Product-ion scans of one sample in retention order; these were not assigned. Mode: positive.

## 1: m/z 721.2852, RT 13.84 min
148.998 (24), 175.136 (6), 265.104 (7), 277.214 (6), 279.121 (6), 393.220 (7), 439.202 (6), 495.262 (56), 496.274 (15), 498.272 (16), 507.406 (10), 551.324 (40), 552.323 (10), 553.272 (6), 553.388 (100), 554.390 (41), 573.474 (6), 595.474 (8), 597.473 (8), 607.388 (18), 608.386 (11), 660.508 (7), 663.450 (16), 664.447 (6), 670.416 (14), 671.413 (10), 703.408 (13), 719.556 (8)

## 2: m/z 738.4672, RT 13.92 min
304.261 (14), 306.282 (10), 335.261 (5), 383.130 (8), 439.206 (17), 455.191 (8), 495.268 (23), 496.264 (11), 511.261 (80), 512.262 (28), 513.263 (10), 529.271 (8), 549.305 (9), 551.327 (23), 552.337 (7), 567.323 (100), 568.331 (42), 585.336 (6), 607.389 (10), 623.384 (82), 624.388 (37), 625.394 (10), 625.460 (7), 639.384 (6), 679.449 (62), 680.454 (26), 681.462 (9), 736.537 (8)

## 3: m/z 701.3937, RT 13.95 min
97.069 (22), 105.001 (22), 121.059 (21), 123.044 (29), 132.089 (20), 135.117 (20), 147.115 (32), 155.007 (26), 183.042 (42), 195.099 (27), 207.093 (21), 224.101 (25), 239.240 (55), 261.219 (29), 301.182 (24), 321.229 (24), 322.239 (24), 348.154 (20), 401.266 (100), 573.484 (91), 574.483 (70), 575.500 (50), 576.499 (29), 671.383 (25), 698.496 (69), 699.418 (25), 699.538 (85)

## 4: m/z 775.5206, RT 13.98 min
116.101 (11), 117.086 (12), 123.073 (11), 123.118 (13), 173.119 (11), 198.157 (11), 217.158 (11), 301.256 (12), 311.253 (12), 355.076 (22), 389.245 (13), 401.265 (100), 402.268 (19), 493.280 (12), 495.291 (67), 496.292 (15), 521.297 (32), 522.320 (12), 751.496 (16)

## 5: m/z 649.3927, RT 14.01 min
175.109 (9), 307.108 (22), 331.111 (22), 363.170 (40), 387.132 (7), 387.170 (70), 388.172 (17), 389.171 (8), 419.233 (11), 425.143 (5), 439.208 (9), 443.240 (6), 479.239 (6), 481.216 (19), 482.216 (11), 495.267 (19), 535.295 (7), 537.276 (100), 538.272 (28), 539.291 (8), 551.327 (9), 593.248 (6), 593.336 (60), 594.348 (21), 595.334 (5), 647.366 (6), 647.421 (14), 649.399 (30)

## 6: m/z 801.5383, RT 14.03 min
117.086 (5), 135.115 (6), 137.063 (4), 243.122 (5), 499.321 (5), 519.297 (5), 521.311 (23), 522.319 (8), 631.488 (4), 633.505 (4), 801.548 (100)

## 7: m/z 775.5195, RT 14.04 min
115.041 (3), 149.132 (3), 201.072 (4), 203.054 (4), 233.174 (3), 313.267 (5), 335.258 (4), 336.257 (4), 337.266 (6), 341.266 (4), 497.308 (100), 498.309 (26), 499.303 (5), 519.207 (3), 519.293 (85), 520.296 (19), 521.292 (7), 613.482 (3)

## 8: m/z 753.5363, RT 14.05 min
107.084 (6), 133.105 (5), 137.131 (8), 139.076 (5), 149.133 (5), 157.067 (5), 159.112 (10), 161.138 (6), 175.103 (6), 187.150 (6), 239.235 (8), 240.241 (7), 243.209 (6), 251.127 (6), 261.222 (47), 313.271 (100), 314.279 (22), 317.248 (12), 335.258 (47), 336.268 (11), 345.250 (5), 351.223 (6), 369.247 (5), 499.450 (5), 573.488 (13), 574.492 (9), 639.393 (8), 647.423 (5)

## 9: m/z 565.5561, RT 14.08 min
281.294 (10), 282.220 (3), 282.279 (88), 283.285 (22), 284.289 (4), 299.305 (10), 300.311 (5), 309.324 (14), 310.253 (4), 310.309 (100), 311.313 (23), 327.337 (19), 565.561 (3)

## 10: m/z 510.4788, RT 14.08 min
136.043 (2), 196.204 (8), 208.205 (100), 209.073 (2), 209.207 (11), 226.214 (12), 236.233 (4), 237.239 (2), 256.266 (3), 264.266 (3), 283.266 (4)

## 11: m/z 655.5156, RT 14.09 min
106.046 (20), 109.099 (5), 116.032 (8), 123.113 (6), 135.115 (16), 145.059 (75), 146.060 (7), 149.130 (6), 163.068 (11), 177.165 (8), 193.193 (5), 233.227 (38), 251.236 (68), 252.237 (6), 252.269 (10), 280.262 (100), 281.265 (29), 298.271 (6), 308.217 (9), 308.259 (74), 309.263 (20), 326.267 (24), 327.271 (8), 330.262 (8), 331.270 (5), 395.289 (37), 396.297 (11), 413.300 (22)

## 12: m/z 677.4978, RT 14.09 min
348.255 (4), 377.278 (2), 417.270 (4), 435.279 (19), 436.290 (3), 437.190 (3), 439.205 (4), 493.248 (4), 495.266 (4), 511.254 (8), 512.277 (2), 549.321 (4), 550.312 (2), 552.336 (2), 567.321 (2), 590.477 (11), 591.479 (6), 605.374 (6), 606.371 (2), 607.382 (2), 615.520 (2), 623.377 (2), 659.499 (4), 660.494 (3), 661.451 (2), 674.509 (2), 675.544 (2), 677.507 (100)

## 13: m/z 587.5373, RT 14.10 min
93.064 (10), 140.076 (11), 145.102 (13), 159.112 (15), 261.216 (21), 267.150 (11), 297.258 (11), 331.146 (11), 335.251 (14), 393.970 (11), 455.999 (18), 475.997 (48), 558.017 (100), 559.018 (22)

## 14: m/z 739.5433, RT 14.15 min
115.074 (5), 121.102 (5), 175.133 (4), 279.155 (5), 304.259 (7), 306.277 (5), 337.171 (4), 383.149 (5), 439.209 (4), 461.285 (29), 462.293 (6), 513.222 (4), 535.293 (4), 551.323 (4), 567.322 (6), 568.315 (6), 569.300 (4), 591.350 (7), 592.363 (7), 623.387 (7), 624.387 (7), 629.470 (5), 637.527 (8), 638.510 (4), 647.427 (10), 679.450 (8), 736.555 (4), 739.547 (100)

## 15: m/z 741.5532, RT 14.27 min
169.024 (5), 211.093 (5), 322.175 (6), 337.175 (5), 363.171 (5), 419.249 (5), 439.375 (4), 511.255 (5), 512.240 (7), 529.383 (5), 552.342 (5), 567.325 (6), 569.307 (6), 629.477 (6), 639.391 (7), 639.523 (8), 647.338 (4), 647.419 (7), 679.478 (5), 739.405 (5), 739.545 (8), 741.560 (100)

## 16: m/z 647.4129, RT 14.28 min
99.041 (4), 109.098 (3), 123.043 (6), 149.132 (6), 195.096 (4), 367.112 (4), 403.203 (6), 423.176 (16), 424.180 (4), 425.151 (6), 479.235 (55), 480.238 (16), 481.225 (5), 535.298 (100), 536.299 (33), 537.283 (9), 591.253 (4), 591.358 (95), 592.364 (34), 593.362 (5), 613.550 (3), 644.516 (5), 645.454 (4), 645.545 (3), 647.418 (66)

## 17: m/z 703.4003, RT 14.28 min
109.099 (7), 121.059 (5), 121.101 (7), 123.107 (5), 134.978 (6), 265.094 (5), 313.275 (8), 381.185 (6), 481.246 (5), 483.222 (8), 495.244 (6), 497.270 (7), 549.313 (7), 571.486 (5), 575.504 (7), 576.506 (5), 645.362 (19), 646.366 (10), 671.380 (100), 672.325 (6), 672.387 (52), 673.383 (11), 685.398 (15), 686.408 (9), 700.548 (5), 701.435 (41), 701.548 (10), 703.409 (40)

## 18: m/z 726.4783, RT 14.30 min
123.041 (4), 123.080 (4), 440.208 (5), 495.267 (5), 496.272 (8), 535.298 (15), 551.327 (8), 552.346 (11), 553.327 (4), 591.307 (5), 591.362 (37), 592.364 (12), 597.491 (8), 599.508 (6), 607.383 (4), 608.399 (5), 609.396 (4), 647.316 (5), 647.421 (100), 648.424 (39), 649.424 (10), 661.439 (5), 663.432 (5), 664.433 (5), 683.414 (11), 685.431 (41), 686.443 (17), 687.441 (4)

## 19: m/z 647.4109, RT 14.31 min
347.135 (3), 367.111 (5), 403.201 (4), 423.169 (19), 424.171 (5), 479.159 (2), 479.234 (53), 480.237 (16), 481.223 (4), 481.249 (5), 535.151 (2), 535.295 (100), 536.300 (37), 537.293 (7), 538.286 (2), 591.358 (84), 592.364 (28), 593.309 (3), 593.369 (4), 645.526 (2), 647.420 (82)

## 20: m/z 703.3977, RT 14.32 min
109.101 (4), 134.981 (4), 135.079 (4), 207.143 (3), 277.062 (5), 278.253 (3), 481.262 (4), 483.230 (16), 549.315 (5), 574.488 (4), 575.505 (9), 576.510 (4), 593.451 (4), 595.327 (4), 630.345 (3), 631.334 (4), 645.360 (12), 646.386 (4), 655.355 (4), 661.441 (4), 671.383 (100), 672.389 (41), 673.395 (12), 685.399 (11), 686.401 (5), 701.347 (6), 701.437 (20), 701.540 (6)

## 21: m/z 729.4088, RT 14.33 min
159.117 (10), 195.138 (16), 198.048 (10), 313.280 (11), 479.224 (9), 535.300 (28), 591.359 (56), 592.359 (45), 593.369 (17), 621.464 (12), 647.419 (100), 648.431 (58), 649.420 (25), 683.421 (33), 684.426 (9), 685.430 (62), 686.445 (79), 687.450 (19)

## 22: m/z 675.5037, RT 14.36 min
113.055 (3), 149.134 (3), 217.202 (3), 277.256 (7), 295.150 (4), 295.266 (4), 321.171 (3), 321.240 (24), 322.238 (9), 323.262 (6), 377.207 (7), 377.264 (100), 378.266 (23), 401.270 (5), 435.288 (3), 509.250 (4), 573.491 (7), 575.499 (4), 671.510 (4), 672.350 (3), 672.525 (20), 673.403 (4), 673.472 (3), 673.519 (6)

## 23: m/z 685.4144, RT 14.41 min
95.047 (50), 123.117 (64), 133.102 (40), 149.134 (53), 161.133 (41), 163.147 (40), 165.151 (34), 173.126 (40), 176.155 (33), 240.199 (32), 261.228 (30), 303.269 (100), 304.266 (54), 315.315 (31), 335.258 (34), 367.358 (34), 571.470 (54), 573.497 (31), 574.486 (70), 575.499 (55), 576.517 (45), 682.511 (30), 683.537 (79)

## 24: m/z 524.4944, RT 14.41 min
109.101 (5), 123.045 (5), 163.071 (4), 209.210 (4), 252.236 (4), 252.265 (18), 264.234 (9), 264.267 (100), 265.272 (16), 282.276 (11), 353.168 (5)

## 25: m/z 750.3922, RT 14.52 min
190.167 (5), 237.111 (5), 575.507 (5), 619.414 (5), 619.461 (9), 709.303 (7), 709.385 (100), 710.387 (77), 710.508 (5), 711.385 (50), 712.398 (15), 713.373 (5)

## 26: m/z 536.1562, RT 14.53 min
111.076 (5), 149.040 (10), 167.055 (27), 223.061 (13), 223.126 (6), 239.094 (12), 241.089 (5), 256.265 (7), 281.050 (23), 282.280 (21), 285.817 (7), 299.061 (100), 299.301 (9), 300.064 (25), 318.790 (5), 326.963 (5), 344.974 (18), 359.016 (6), 363.793 (6), 381.798 (10), 415.037 (14), 416.034 (6), 417.049 (5), 503.108 (5)

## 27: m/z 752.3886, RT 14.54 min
102.896 (4), 117.093 (7), 267.123 (3), 279.135 (3), 307.181 (4), 309.128 (6), 353.155 (4), 403.288 (9), 404.253 (3), 497.275 (6), 619.451 (3), 627.462 (6), 639.382 (5), 662.469 (3), 693.342 (6), 693.378 (4), 695.310 (3), 695.361 (6), 709.296 (8), 709.376 (100), 710.381 (53), 711.381 (47), 712.382 (28), 713.371 (6), 732.468 (4), 750.419 (4), 750.524 (4)

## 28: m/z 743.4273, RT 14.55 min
97.098 (34), 291.165 (37), 575.497 (45), 683.415 (68), 702.399 (97), 703.407 (36), 741.394 (37), 741.465 (100)

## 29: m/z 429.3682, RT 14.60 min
95.084 (6), 109.061 (5), 123.043 (8), 123.118 (6), 137.096 (10), 139.076 (6), 145.107 (6), 149.096 (8), 163.111 (7), 164.082 (7), 165.090 (100), 166.092 (12), 167.091 (7), 175.103 (8), 177.092 (23), 177.128 (6), 187.115 (5), 188.116 (7), 189.123 (6), 191.104 (11), 195.102 (5), 203.137 (6), 205.117 (21), 219.136 (7), 229.157 (6), 233.150 (10), 427.193 (6), 427.301 (8)

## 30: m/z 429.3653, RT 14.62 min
135.114 (3), 137.095 (3), 139.075 (6), 149.092 (8), 163.112 (18), 164.081 (12), 165.090 (100), 166.095 (9), 173.072 (3), 173.093 (4), 173.127 (4), 175.113 (5), 177.090 (22), 179.103 (3), 186.104 (4), 187.113 (7), 187.148 (3), 191.107 (14), 193.124 (3), 201.127 (6), 204.115 (3), 205.121 (22), 206.122 (3), 219.143 (11), 233.150 (4), 247.165 (4), 275.196 (3), 427.311 (3)

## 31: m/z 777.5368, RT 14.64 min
239.235 (3), 297.139 (3), 337.275 (4), 381.193 (3), 497.308 (11), 498.315 (6), 521.306 (12), 522.307 (3), 777.548 (100)

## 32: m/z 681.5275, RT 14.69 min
123.045 (10), 141.051 (15), 229.181 (10), 265.143 (11), 301.244 (12), 401.273 (12), 403.279 (100), 437.186 (14), 493.252 (10), 495.267 (34), 496.261 (15), 551.336 (15), 663.461 (10), 679.537 (19)

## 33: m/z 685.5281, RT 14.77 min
123.042 (6), 123.078 (3), 165.163 (4), 169.022 (3), 187.147 (3), 197.140 (3), 209.067 (3), 216.009 (3), 223.093 (3), 303.267 (4), 321.240 (15), 322.237 (7), 323.259 (11), 324.267 (4), 351.189 (3), 375.258 (3), 385.271 (9), 386.278 (4), 402.267 (7), 573.467 (4), 575.413 (3), 575.502 (6), 625.504 (5), 625.544 (4), 626.518 (4), 682.514 (4), 683.523 (35), 685.537 (100)

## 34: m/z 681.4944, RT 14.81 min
401.183 (2), 401.265 (100), 402.270 (24), 403.273 (4), 551.325 (3)

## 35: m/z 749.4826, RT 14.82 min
333.165 (5), 401.222 (7), 401.265 (37), 402.277 (23), 681.504 (100), 682.448 (5), 682.512 (44), 683.500 (5), 709.374 (8), 710.388 (4), 711.404 (5)

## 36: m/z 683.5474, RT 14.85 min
113.057 (4), 125.017 (4), 355.117 (3), 385.280 (3), 401.266 (100), 402.269 (13), 403.280 (8), 454.298 (3), 495.260 (3), 572.468 (3), 579.491 (4), 621.407 (3), 681.508 (55), 683.551 (45)

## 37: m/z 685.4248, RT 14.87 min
117.959 (3), 123.079 (4), 174.987 (3), 218.226 (3), 263.238 (3), 341.169 (3), 401.262 (7), 402.260 (5), 571.464 (4), 621.482 (4), 682.507 (11), 683.496 (4), 683.559 (37), 685.435 (100)

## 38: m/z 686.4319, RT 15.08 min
138.135 (4), 181.083 (8), 195.099 (6), 207.099 (5), 255.160 (4), 367.287 (4), 686.438 (100)

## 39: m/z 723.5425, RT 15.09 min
125.039 (3), 148.995 (18), 181.090 (5), 197.083 (3), 217.015 (3), 223.096 (4), 334.171 (3), 361.271 (16), 439.196 (4), 445.292 (34), 446.288 (13), 493.245 (5), 495.269 (5), 496.261 (4), 551.330 (8), 575.507 (4), 595.466 (4), 599.502 (4), 607.397 (5), 653.495 (4), 685.352 (5), 685.435 (57), 686.341 (3), 686.426 (11), 721.507 (8), 723.552 (100)

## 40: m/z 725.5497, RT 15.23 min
91.053 (3), 95.082 (5), 148.997 (9), 191.070 (3), 195.099 (4), 271.116 (3), 363.289 (7), 439.202 (5), 445.268 (3), 446.299 (4), 467.248 (3), 511.276 (3), 575.466 (3), 593.440 (4), 679.448 (4), 685.255 (3), 685.305 (6), 685.434 (100), 686.383 (4), 686.438 (37), 687.451 (7), 722.515 (4), 723.439 (3), 723.476 (3), 723.566 (5)

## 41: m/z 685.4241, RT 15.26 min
107.082 (2), 169.030 (3), 209.077 (4), 245.073 (2), 309.129 (2), 351.166 (2), 425.202 (2), 575.482 (4), 608.373 (2), 683.390 (3), 683.438 (2), 683.541 (8), 685.433 (100)

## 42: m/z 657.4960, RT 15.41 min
95.086 (4), 125.019 (6), 163.071 (6), 323.139 (4), 375.253 (28), 376.247 (15), 377.202 (5), 377.264 (100), 378.268 (30), 401.268 (5)

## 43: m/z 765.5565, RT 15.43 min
95.082 (7), 101.067 (13), 177.112 (7), 195.096 (10), 363.187 (5), 403.281 (18), 404.287 (9), 706.550 (9), 726.759 (6), 765.565 (100)

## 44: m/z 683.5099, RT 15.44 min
197.081 (11), 293.131 (12), 341.242 (12), 367.219 (15), 401.266 (100), 402.267 (12), 403.278 (35), 404.288 (18), 551.328 (18), 623.503 (17), 640.568 (12)

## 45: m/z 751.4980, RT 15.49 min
119.100 (3), 321.221 (3), 331.304 (3), 401.263 (43), 402.268 (14), 403.258 (5), 453.247 (4), 683.522 (100), 684.525 (33), 685.527 (10), 709.371 (6), 711.378 (6)

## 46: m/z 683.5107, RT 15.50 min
125.021 (4), 401.267 (100), 402.170 (2), 402.269 (25), 403.279 (16), 404.290 (4), 581.497 (2)

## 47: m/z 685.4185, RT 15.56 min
125.014 (3), 401.265 (100), 402.208 (2), 402.265 (32), 403.270 (4), 404.292 (2), 683.413 (4), 683.520 (83)

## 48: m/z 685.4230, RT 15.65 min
123.046 (28), 401.266 (100), 402.271 (41), 620.432 (23), 683.522 (62)

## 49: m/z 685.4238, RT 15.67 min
191.003 (45), 401.266 (100), 683.535 (67)

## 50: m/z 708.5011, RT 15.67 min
383.142 (3), 439.201 (20), 440.204 (3), 495.187 (4), 495.267 (88), 496.208 (2), 496.268 (21), 497.271 (7), 551.330 (100), 551.425 (3), 552.331 (42), 553.330 (5), 595.475 (5), 597.487 (3), 598.486 (3), 607.308 (5), 607.391 (82), 608.319 (3), 608.392 (35), 609.398 (6), 663.455 (49), 664.457 (21), 665.451 (3)

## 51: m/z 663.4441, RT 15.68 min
92.058 (4), 123.046 (4), 283.111 (4), 364.178 (5), 383.143 (10), 384.140 (3), 439.202 (40), 440.195 (7), 441.224 (4), 495.267 (100), 496.207 (5), 496.272 (38), 497.271 (9), 551.328 (53), 552.334 (14), 553.317 (5), 607.388 (20), 608.344 (4), 608.394 (10), 609.409 (4)

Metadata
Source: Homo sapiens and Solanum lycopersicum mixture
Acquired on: maXis
Preparation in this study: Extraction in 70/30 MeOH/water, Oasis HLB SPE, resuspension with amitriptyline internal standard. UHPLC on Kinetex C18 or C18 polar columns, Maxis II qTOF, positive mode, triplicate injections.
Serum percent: 0
Extract: 70/30 methanol/water, SPE Oasis HLB
Material: mixture of human serum (NIST SRM 1950), human fecal extracts and tomato seedling extract
Data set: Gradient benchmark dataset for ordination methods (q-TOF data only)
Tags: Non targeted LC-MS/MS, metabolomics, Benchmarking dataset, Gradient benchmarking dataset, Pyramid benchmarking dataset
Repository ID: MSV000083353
